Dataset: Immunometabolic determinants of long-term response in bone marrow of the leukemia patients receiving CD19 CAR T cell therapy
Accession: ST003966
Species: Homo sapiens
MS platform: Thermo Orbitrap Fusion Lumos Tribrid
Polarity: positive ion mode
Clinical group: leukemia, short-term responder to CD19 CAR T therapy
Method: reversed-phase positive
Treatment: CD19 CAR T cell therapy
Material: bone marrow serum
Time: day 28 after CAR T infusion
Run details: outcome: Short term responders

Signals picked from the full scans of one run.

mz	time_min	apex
493.3535	9.19	3.3e6
378.2122	9.19	2.7e6
112.0179	9.20	4.9e6
676.4652	9.20	1.3e6
540.3660	9.21	2.0e6
698.4786	9.22	1.0e6
462.8271	9.22	1.0e6
623.3425	9.22	9.6e5
471.3402	9.23	3.6e6
676.9675	9.23	1.1e6
119.0855	9.24	3.5e6
453.1676	9.24	1.7e6
135.0804	9.24	1.3e6
281.1382	9.24	1.3e6
124.0869	9.24	9.8e5
449.3273	9.25	3.6e6
250.1186	9.25	1.9e6
654.4531	9.25	1.8e6
880.6198	9.25	1.6e6
712.4946	9.25	1.3e6
427.3140	9.27	3.0e6
632.4392	9.27	2.7e6
440.8140	9.27	1.2e6
418.8010	9.27	1.1e6
610.4269	9.28	3.6e6
836.5938	9.28	3.6e6
284.3314	9.29	1.0e6
579.9006	9.29	9.6e5
792.5679	9.30	6.6e6
588.4134	9.30	4.0e6
557.8874	9.30	1.1e6
566.4006	9.31	5.0e6
535.8742	9.31	1.5e6
470.3688	9.32	5.9e6
481.3040	9.32	1.1e6
100.5099	9.33	5.5e6
727.5000	9.33	1.8e6
749.5452	9.34	3.7e6
510.3558	9.34	3.6e6
377.1666	9.35	6.7e6
544.3873	9.35	6.4e6
683.9756	9.35	2.9e6
705.4864	9.35	2.4e6
427.1670	9.35	2.0e6
178.2890	9.36	2.0e6
513.8611	9.36	1.9e6
227.2007	9.36	1.2e6
687.4889	9.36	9.2e5
742.0174	9.36	9.1e5
709.4715	9.37	1.0e6
524.8522	9.37	9.5e5
683.4737	9.38	3.3e6
982.6880	9.38	1.2e6
652.9473	9.38	9.0e5
661.4607	9.39	4.8e6
491.8480	9.39	2.0e6
523.3778	9.39	1.4e6
502.8390	9.39	1.1e6
554.3846	9.39	1.0e6
741.5152	9.39	9.3e5
639.4478	9.40	5.8e6
426.3427	9.40	2.8e6
285.0946	9.40	1.4e6
491.2450	9.40	1.2e6
375.2893	9.40	9.6e5
938.6616	9.41	2.1e6
501.3645	9.41	1.6e6
630.9346	9.41	1.2e6
480.8259	9.41	1.0e6
643.4628	9.41	1.0e6
378.2123	9.42	3.0e6
337.1047	9.42	1.4e6
149.0597	9.42	1.4e6
539.7098	9.42	1.2e6
665.4460	9.42	1.1e6
469.8349	9.43	2.3e6
525.0340	9.43	1.4e6
457.3383	9.43	1.2e6
618.4374	9.44	1.8e6
778.5345	9.44	1.5e6
894.6357	9.45	4.1e6
587.4091	9.45	1.3e6
619.9123	9.45	9.1e5
596.4248	9.46	2.6e6
447.8219	9.46	2.5e6
757.0226	9.46	1.6e6
608.9216	9.46	1.2e6
621.4191	9.46	1.1e6
599.4370	9.46	9.7e5
288.2536	9.46	9.5e5
434.3220	9.46	5.3e6
525.3706	9.46	1.3e6
458.8128	9.46	1.3e6
603.0834	9.46	1.2e6
597.8994	9.46	1.2e6
510.6930	9.46	1.2e6
588.7423	9.46	1.0e6
100.5110	9.47	5.9e6
734.5077	9.47	4.0e6
586.9084	9.47	1.7e6
578.3976	9.47	9.4e5
756.5198	9.48	1.8e6
575.8863	9.48	1.4e6
779.0361	9.48	1.0e6
675.4741	9.48	9.2e5
712.4948	9.49	5.8e6
552.3987	9.49	2.7e6
466.4256	9.49	2.6e6
434.8236	9.49	2.5e6
564.8952	9.49	2.4e6
425.8089	9.49	2.1e6
573.7325	9.49	1.4e6
495.6834	9.49	1.4e6
241.1984	9.50	5.2e6
640.4787	9.50	3.8e6
140.9857	9.50	3.7e6
542.8821	9.50	2.4e6
116.0526	9.50	1.1e6
577.3930	9.50	9.7e5
692.9598	9.50	9.6e5
380.2561	9.51	6.8e6
264.2686	9.51	2.5e6
178.2873	9.51	2.5e6
681.9686	9.51	1.2e6
436.7998	9.51	9.4e5
596.4524	9.52	9.7e5
530.8866	9.52	8.9e5
500.2775	9.53	5.7e6
559.0568	9.53	1.8e6
553.8729	9.53	1.8e6
1040.7298	9.53	1.3e6
659.9555	9.53	1.3e6
808.0567	9.53	1.0e6
397.3102	9.54	3.3e6
520.8690	9.54	3.3e6
544.7162	9.55	1.8e6
141.9833	9.56	4.3e6
638.4438	9.56	1.8e6
531.8598	9.56	1.7e6
353.2686	9.56	1.2e6
767.5128	9.56	1.2e6
498.8558	9.57	3.8e6
200.2009	9.57	1.2e6
124.0869	9.57	1.1e6
141.9586	9.57	9.5e5
745.5310	9.57	9.1e5
509.8466	9.58	2.0e6
764.5295	9.58	1.3e6
660.4565	9.58	1.3e6
223.0638	9.58	1.2e6
670.9467	9.58	1.1e6
533.3656	9.58	1.0e6
625.9470	9.58	1.0e6
545.0504	9.58	8.9e5
529.7058	9.59	2.4e6
785.5412	9.59	2.3e6
996.7033	9.59	2.1e6
637.9423	9.59	1.8e6
648.9331	9.59	1.4e6
622.4298	9.59	1.4e6
482.3606	9.60	2.7e6
615.9291	9.60	2.2e6
487.8335	9.60	1.8e6
626.9202	9.60	1.7e6
607.7552	9.60	1.6e6
476.2779	9.60	1.2e6
490.3421	9.60	1.0e6
733.0027	9.60	8.9e5
515.0305	9.61	2.0e6
428.3735	9.62	4.8e6
140.9857	9.62	4.6e6
763.5274	9.62	3.2e6
605.4089	9.62	1.3e6
724.4925	9.62	1.1e6
701.5042	9.62	1.0e6
490.2801	9.62	9.9e5
741.5160	9.63	5.4e6
952.6773	9.63	3.7e6
476.8426	9.63	3.5e6
593.0794	9.63	1.6e6
585.4028	9.63	9.0e5
593.9164	9.64	2.5e6
486.3590	9.64	2.2e6
468.3084	9.66	2.3e6
529.2083	9.66	1.8e6
578.4040	9.66	1.7e6
465.8205	9.66	1.4e6
755.5143	9.66	1.1e6
223.1330	9.66	1.1e6
500.6897	9.66	8.9e5
124.0869	9.67	4.5e6
484.3844	9.67	3.9e6
454.8297	9.67	3.4e6
594.4177	9.67	2.2e6
147.0804	9.67	1.8e6
604.9073	9.67	1.8e6
597.3330	9.67	1.6e6
754.5092	9.67	1.2e6
836.5750	9.67	1.1e6
908.6511	9.67	6.8e6
571.9029	9.67	3.4e6
563.7285	9.67	2.8e6
549.0535	9.67	2.5e6
582.8940	9.67	2.1e6
679.4607	9.67	2.0e6
688.9762	9.67	1.7e6
699.9673	9.67	1.6e6
382.2719	9.67	1.4e6
641.7777	9.67	1.4e6
657.4788	9.67	1.3e6
723.4875	9.67	1.1e6
550.8919	9.67	9.8e5
563.3901	9.67	9.6e5
721.9801	9.67	9.3e5
441.3298	9.68	4.9e6
432.8165	9.68	2.2e6
815.0641	9.68	1.7e6
677.9543	9.68	1.7e6
656.7874	9.68	1.2e6
431.3158	9.69	3.9e6
452.2775	9.69	2.8e6
178.2862	9.69	2.4e6
666.9635	9.69	1.8e6
680.8062	9.69	9.4e5
140.9857	9.70	5.4e6
627.4365	9.70	1.2e6
549.8900	9.71	4.2e6
814.5626	9.71	2.1e6
300.1252	9.71	1.3e6
443.8074	9.71	1.2e6
541.3766	9.71	1.0e6
564.3055	9.71	1.0e6
560.8808	9.72	2.2e6
559.9076	9.72	1.8e6
299.6260	9.72	1.4e6
535.0470	9.72	1.2e6
705.4843	9.72	1.2e6
141.9833	9.73	5.5e6
519.3635	9.73	1.2e6
1098.7709	9.73	8.8e5
527.8768	9.74	4.2e6
199.1692	9.74	3.4e6
371.2402	9.74	1.3e6
635.4345	9.74	1.3e6
627.1021	9.74	1.2e6
327.2145	9.74	1.2e6
514.0269	9.74	8.8e5
792.5492	9.75	3.0e6
644.9501	9.75	2.6e6
519.7025	9.75	2.3e6
534.3779	9.75	2.2e6
538.8679	9.75	2.1e6
1054.7456	9.75	1.9e6
612.4224	9.75	1.7e6
366.2850	9.75	1.6e6
410.8034	9.75	1.5e6
636.4386	9.75	1.4e6
124.0868	9.75	1.2e6
440.3583	9.75	1.2e6
520.3710	9.75	1.0e6
803.5723	9.75	8.8e5
771.0382	9.76	3.6e6
490.2803	9.76	1.3e6
505.8635	9.77	3.7e6
655.9412	9.77	1.8e6
361.2738	9.77	1.2e6
825.5540	9.77	1.1e6
478.2930	9.78	5.4e6
622.9371	9.78	3.0e6
597.7516	9.78	2.2e6
520.0367	9.78	2.1e6
633.9279	9.78	2.0e6
505.0270	9.78	1.6e6
337.2738	9.78	1.4e6
154.9902	9.78	1.1e6
1055.7484	9.78	1.0e6
750.0286	9.78	1.0e6
740.0106	9.78	9.6e5
770.5363	9.78	4.5e6
1010.7190	9.78	3.1e6
583.0759	9.78	2.3e6
516.8546	9.78	2.1e6
297.2428	9.78	1.6e6
285.0946	9.78	1.3e6
515.8815	9.78	1.2e6
279.2318	9.78	1.2e6
762.5234	9.78	1.0e6
601.4251	9.79	1.9e6
291.6104	9.79	1.8e6
385.2739	9.79	1.5e6
292.1097	9.79	1.4e6
717.9973	9.79	1.1e6
548.2747	9.79	1.1e6
866.0984	9.79	1.1e6
661.1255	9.79	1.0e6
781.5265	9.79	9.0e5
178.2873	9.80	3.1e6
592.4119	9.80	1.5e6
819.3545	9.80	9.5e5
740.5134	9.80	9.4e5
141.9833	9.81	5.7e6
483.8505	9.81	3.9e6
200.2009	9.81	3.4e6
728.0153	9.81	1.4e6
634.9320	9.81	9.2e5
140.9857	9.82	6.7e6
600.9242	9.82	3.0e6
515.3800	9.82	2.9e6
568.3988	9.82	2.8e6
611.9147	9.82	1.7e6
661.4581	9.82	1.5e6
646.7841	9.82	1.2e6
967.6970	9.83	2.2e6
843.5835	9.83	1.3e6
182.9852	9.83	1.1e6
718.4985	9.83	1.0e6
727.5137	9.84	3.2e6
553.7254	9.84	3.0e6
579.4125	9.84	2.4e6
494.8418	9.84	2.1e6
695.9843	9.84	1.6e6
554.3940	9.84	1.5e6
707.4758	9.84	1.3e6
570.3962	9.84	1.1e6
728.9885	9.84	9.9e5
492.8656	9.85	6.6e6
279.6100	9.85	3.1e6
589.9019	9.85	2.5e6
559.2115	9.85	1.1e6
710.4924	9.85	9.3e5
280.1091	9.86	2.8e6
361.2739	9.86	2.2e6
524.2746	9.86	1.5e6
695.1474	9.86	1.0e6
685.1434	9.86	9.6e5
267.1720	9.86	9.5e5
922.6670	9.87	6.8e6
966.6933	9.87	4.8e6
204.1383	9.87	4.5e6
235.1695	9.87	3.3e6
554.0597	9.87	2.9e6
539.0498	9.87	2.6e6
508.3762	9.87	2.4e6
631.7742	9.87	2.1e6
673.9713	9.87	1.9e6
821.5699	9.87	1.9e6
548.3846	9.87	1.6e6
283.0788	9.87	1.4e6
706.9753	9.87	1.3e6
737.5022	9.87	1.2e6
472.8284	9.87	1.2e6
715.5206	9.87	1.1e6
249.1849	9.87	1.1e6
687.4703	9.87	8.8e5
578.9109	9.88	4.5e6
115.9640	9.88	4.3e6
461.8376	9.88	3.6e6
799.5578	9.88	2.8e6
113.9636	9.88	2.0e6
337.2739	9.89	3.4e6
267.6100	9.89	2.9e6
268.1092	9.89	2.6e6
617.0989	9.89	1.7e6
500.2750	9.89	1.7e6
684.9620	9.89	1.6e6
535.2117	9.89	1.5e6
395.2771	9.89	1.4e6
460.2830	9.89	1.2e6
563.0599	9.89	1.0e6
556.8978	9.90	3.9e6
542.4266	9.90	3.2e6
652.4600	9.90	1.8e6
1112.7872	9.90	1.3e6
665.7972	9.90	1.2e6
533.3747	9.90	9.4e5
540.7019	9.90	9.2e5
178.2878	9.90	3.5e6
662.9494	9.90	1.6e6
112.5195	9.90	1.0e6
680.8063	9.90	9.2e5
567.8888	9.91	2.2e6
602.7579	9.91	1.7e6
661.9762	9.91	1.3e6
539.7189	9.91	1.2e6
437.3263	9.91	1.0e6
777.5442	9.92	4.8e6
544.4011	9.92	2.9e6
439.8243	9.92	2.4e6
651.9580	9.92	2.2e6
588.0824	9.92	2.1e6
124.0868	9.92	1.6e6
872.6045	9.92	1.3e6
685.4649	9.92	1.1e6
223.9886	9.92	8.7e5
524.7091	9.93	2.0e6
758.0088	9.93	1.5e6
666.1313	9.93	1.2e6
450.8156	9.93	1.1e6
681.4766	9.93	9.8e5
756.0332	9.94	5.9e6
